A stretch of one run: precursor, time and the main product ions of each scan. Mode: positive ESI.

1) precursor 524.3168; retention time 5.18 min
153.1262	109
171.1404	396
185.1006	124
187.0540	207
211.1307	843
213.0806	109
245.1062	127
263.1359	149
305.1316	171
357.1896	886
373.1439	109
381.2640	999
382.1988	116
411.1900	124

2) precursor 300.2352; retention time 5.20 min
159.0689	271
160.0706	42
161.0729	10
168.0809	20
172.0768	168
173.0838	45
184.0761	177
185.0835	86
186.0900	41
198.0901	9
298.2174	386
300.2328	999

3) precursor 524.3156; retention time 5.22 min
153.1275	149
158.9928	120
171.1429	116
188.1044	128
203.0958	163
209.0892	125
211.1311	999
242.1456	120
263.0476	128
306.1387	106
357.1862	926
381.2606	978
397.2221	113
409.1800	116

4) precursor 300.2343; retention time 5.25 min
91.0526	32
146.0622	46
159.0685	260
160.0783	37
168.0970	25
172.0746	219
173.0819	78
184.0763	250
185.0805	188
186.0592	78
188.0608	36
214.1279	26
298.2162	537
300.2315	999

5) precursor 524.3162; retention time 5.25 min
153.1288	239
154.1281	74
158.9928	102
171.1361	165
187.0597	127
211.1306	569
227.0966	85
245.1070	97
305.1310	108
357.1910	855
367.3549	82
381.2639	999
382.2614	70
437.2253	80

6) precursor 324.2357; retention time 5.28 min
146.0276	68
159.0690	198
160.0784	122
172.0748	444
173.0806	68
183.0697	67
184.0760	263
185.0869	67
186.0909	73
198.0924	294
199.0973	75
200.1089	81
226.1239	47
324.2342	999

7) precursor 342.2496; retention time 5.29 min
158.0600	124
159.0686	505
160.0733	119
163.0614	69
172.0742	354
184.0773	354
188.0728	109
198.0893	197
199.0962	78
212.1055	80
214.0892	86
324.2336	260
340.2242	454
342.2452	999

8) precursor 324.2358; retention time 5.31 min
146.0258	52
159.0682	289
160.0730	97
168.0816	106
172.0754	550
184.0749	302
185.0838	238
186.0883	138
190.0350	61
198.0925	307
210.0875	99
211.0955	63
214.1232	52
324.2353	999

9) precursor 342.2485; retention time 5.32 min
159.0692	645
160.0749	265
172.0781	999
173.0861	194
174.0591	268
175.0661	313
185.0858	231
198.0893	520
210.0954	183
216.0968	217
224.1038	262
242.1162	207
324.2333	275
340.2287	816

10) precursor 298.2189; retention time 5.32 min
146.0567	79
154.0650	79
159.0683	308
160.0725	68
172.0733	120
175.0641	73
183.0944	79
184.0762	201
185.0835	313
186.0572	142
198.0885	147
210.1231	93
296.1843	71
298.2159	999

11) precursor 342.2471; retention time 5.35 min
158.0593	57
159.0676	320
160.0708	193
172.0747	210
175.0637	83
184.0700	100
185.0856	83
196.0780	110
197.0803	62
198.0921	86
202.0872	56
324.2344	83
340.2295	310
342.2434	999

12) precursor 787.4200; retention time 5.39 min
70.0684	102
252.1559	65
281.1431	88
310.1559	124
314.1981	75
316.2133	95
385.2206	72
525.2516	88
537.3871	72
553.2497	92
555.2755	75
623.2182	82
701.3633	88
787.4103	999

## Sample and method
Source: Pseudomonas aeruginosa
Acquired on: microTOF LC
Preparation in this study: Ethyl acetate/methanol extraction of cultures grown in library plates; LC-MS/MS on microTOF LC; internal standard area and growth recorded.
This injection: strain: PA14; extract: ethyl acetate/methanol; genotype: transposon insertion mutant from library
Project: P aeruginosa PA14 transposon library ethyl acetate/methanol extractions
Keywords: proteomics
